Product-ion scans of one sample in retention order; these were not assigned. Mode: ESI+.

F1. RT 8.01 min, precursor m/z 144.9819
strong (>30%): 121.9670 144.9809
medium (5-30%): 131.9621 122.0329
weak (<5%): 121.9245 123.0370

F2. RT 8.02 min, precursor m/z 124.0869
strong (>30%): 124.0875
medium (5-30%): 124.0684 124.0349

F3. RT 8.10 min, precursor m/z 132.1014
strong (>30%): 132.1021
medium (5-30%): 86.0975

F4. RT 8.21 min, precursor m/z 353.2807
strong (>30%): 331.3046 285.0156 331.2651 332.2660 308.1516
medium (5-30%): 111.1113

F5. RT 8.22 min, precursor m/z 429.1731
strong (>30%): 429.1715
medium (5-30%): 391.2532 175.1111 123.0465 427.3355 427.3107 350.1907 311.2822 353.2078 410.2157 155.0956 145.0584 154.1688 427.1639 386.0040 297.0955 406.2069
weak (<5%): 310.2094

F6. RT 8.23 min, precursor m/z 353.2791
strong (>30%): 353.2790
medium (5-30%): 230.1493 99.0357 351.2579 129.0683 310.3124 294.1472
weak (<5%): 313.2556 325.6572 349.8391

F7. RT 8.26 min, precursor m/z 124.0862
strong (>30%): 124.0866
medium (5-30%): 123.0959 123.9669 124.0462

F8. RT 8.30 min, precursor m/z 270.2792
strong (>30%): 107.9614 211.1414 189.1204 193.1215
medium (5-30%): 102.9318

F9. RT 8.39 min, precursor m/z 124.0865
strong (>30%): 124.0867
medium (5-30%): 124.0638 124.2231
weak (<5%): 123.9926 124.2056

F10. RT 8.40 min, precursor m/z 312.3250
strong (>30%): 256.8230 270.2815 196.0233 310.2490 272.1088 130.1553 173.0545

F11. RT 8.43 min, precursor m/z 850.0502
strong (>30%): 808.0080 850.0478
medium (5-30%): 675.9855 225.8765 256.9669 131.0382 409.9108 809.0032 436.1309 471.7561 543.9190 320.9466 471.9648 681.2477 314.7647 455.8494 647.4127 353.7634 563.9573 655.9911 285.1464 285.8265 319.9311 696.7130 278.9466 583.9570 808.9651 217.1111

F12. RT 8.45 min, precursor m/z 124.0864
strong (>30%): 124.0862
medium (5-30%): 105.9603

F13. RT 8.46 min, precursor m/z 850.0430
strong (>30%): 808.0107 808.9942 850.0541
medium (5-30%): 675.9627 717.8867 371.0735 95.0875 378.2952 452.3976 244.9351 247.9269 190.8954 453.7048 319.9362 490.6509 807.8449 391.9361 603.0080 677.9517 235.1627 401.2670 223.1555 543.9662 655.9305 245.9246 369.7758 676.9584 533.4074

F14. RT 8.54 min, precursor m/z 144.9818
strong (>30%): 144.9831 121.9642

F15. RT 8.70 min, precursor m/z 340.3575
strong (>30%): 338.3340 303.3100 207.2018 304.3077 149.1315 137.1333
medium (5-30%): 224.2040 296.3062

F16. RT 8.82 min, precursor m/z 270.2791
strong (>30%): 252.1697 136.0634 176.0706 184.8752 177.1313 197.9574 77.0766

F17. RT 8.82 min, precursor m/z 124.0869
strong (>30%): 124.0873
weak (<5%): 108.0420

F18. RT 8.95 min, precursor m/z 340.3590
strong (>30%): 338.3281 321.3230 110.0949 128.1074 241.0101 250.9987 240.2803 304.7831 307.2327 251.0784
medium (5-30%): 197.1259 225.0349

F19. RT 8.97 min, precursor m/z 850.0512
strong (>30%): 807.9998
medium (5-30%): 675.9939 495.0803 319.9328 225.9317 559.9161 261.1683 317.9339 407.2297 575.3792 180.8767 357.0015 695.9914 190.9004 297.9158 245.9465 513.0411 461.9933 440.9865 327.9783 349.3016 345.9835 833.9309 224.0549 329.9702 563.9658 445.1158 675.9477

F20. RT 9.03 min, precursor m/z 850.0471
strong (>30%): 808.0015
medium (5-30%): 675.9861 227.9228 356.0742 420.3256 429.9624 539.2505 356.0375 185.1617 807.7788 111.1120 249.8930 686.4201 324.9336 359.0362 265.9391 604.5008 485.0178 583.9714 154.9960 419.9830 850.0356 637.0048 663.4421 809.0091 234.9765 341.0157 805.5329

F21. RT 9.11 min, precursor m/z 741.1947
strong (>30%): 299.0613 239.0919 503.1000 429.0771 359.0257 685.4319 175.1274 285.0101 300.0601 244.1165 279.1634 281.0506
medium (5-30%): 431.0741 207.0675 191.9058 341.0060 427.1087 360.0314 415.0318 505.0859 241.0910 346.9770 299.0085 301.0657 225.0499 233.1645 284.0262 145.0772

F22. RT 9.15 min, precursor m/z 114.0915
strong (>30%): 114.0909
medium (5-30%): 97.0287

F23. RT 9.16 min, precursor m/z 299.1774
strong (>30%): 139.0726 86.0941 231.0979 132.1053

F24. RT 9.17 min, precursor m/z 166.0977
strong (>30%): 166.0965
medium (5-30%): 124.0868

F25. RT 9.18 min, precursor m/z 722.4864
strong (>30%): 663.4510 551.3346 495.2701 664.4476 685.4459
medium (5-30%): 383.1395 439.2041 327.0729 608.3950 607.3870 552.3122 495.2000 552.3486 440.2151 124.0759 439.1545 537.2032 496.2475 307.0884 607.3352 685.3259 227.1424 661.1104 685.3953 307.1114 276.1412 313.1367 232.1621

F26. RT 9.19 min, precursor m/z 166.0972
strong (>30%): 166.0994
medium (5-30%): 127.0352

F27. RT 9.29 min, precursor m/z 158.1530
strong (>30%): 158.1563 102.0919
medium (5-30%): 99.0848

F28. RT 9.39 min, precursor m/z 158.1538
strong (>30%): 158.1525
medium (5-30%): 158.0587 158.1221

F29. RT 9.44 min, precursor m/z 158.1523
strong (>30%): 158.1523
medium (5-30%): 157.0803
weak (<5%): 158.0996

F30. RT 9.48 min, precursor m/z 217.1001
strong (>30%): 174.9630 192.9645 171.0651

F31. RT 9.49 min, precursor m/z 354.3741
strong (>30%): 182.0935 198.0766 254.0591 295.2550 238.0060 266.2878 295.8663
medium (5-30%): 336.3945

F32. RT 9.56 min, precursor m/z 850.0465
strong (>30%): 808.0093 355.0728 850.0467 445.1194 285.0121
medium (5-30%): 807.9116 429.0899 359.0255 356.0607 371.0974 299.0467 223.0688 301.0487 695.9822 300.0625 446.1339 501.0063 809.0150 628.9108 241.0841 319.9459 675.9847 227.1840 808.9746 372.1085 369.9707 118.0831 448.1154

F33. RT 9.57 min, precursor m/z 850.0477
strong (>30%): 808.0088 355.0641 850.0564 371.1093
medium (5-30%): 445.1261 447.0974 809.0122 223.0627 808.9642 87.0462 817.2093 389.1150 429.0755 500.9961 524.9501 301.0613 793.5026 287.0088 300.0638 339.9321 448.2181 496.0310 675.9875 586.9695 277.8983 233.9659 445.0992 327.9508

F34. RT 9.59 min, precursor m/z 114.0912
strong (>30%): 114.0925
medium (5-30%): 97.0286

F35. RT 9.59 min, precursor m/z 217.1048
strong (>30%): 217.1049
medium (5-30%): 158.1561 175.9565 154.0458 174.9574 187.1232 156.1987 159.9747 176.9409

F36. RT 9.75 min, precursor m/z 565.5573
strong (>30%): 565.5583 282.2785 310.3048 299.3073
medium (5-30%): 311.3130 327.3390 309.3210 281.2869 178.0615 283.2879 300.3042 309.2877 310.2655 213.0746 563.2840 416.2187 283.2661 366.1742 312.2170 547.5583 341.0751 284.0676 563.3526 271.0180 328.3425
weak (<5%): 260.7968 269.1389 177.1615

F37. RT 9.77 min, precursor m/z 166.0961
strong (>30%): 120.0812 121.9453
medium (5-30%): 124.0735

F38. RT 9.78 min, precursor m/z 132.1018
strong (>30%): 132.1015 86.0955

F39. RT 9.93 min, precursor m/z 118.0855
strong (>30%): 118.0851
medium (5-30%): 118.1232 117.9582 117.0588 118.0645

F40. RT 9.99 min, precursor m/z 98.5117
strong (>30%): 97.0064 86.9955

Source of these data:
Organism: Staphylococcus epidermidis
Instrument: maXis
Sample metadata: medium: Tryptic Soy Broth; setting: healthy human skin isolate; extract: methanol; material: bacterial culture supernatant extract
Study: Staphylococcus healthy skin isolates
Accession: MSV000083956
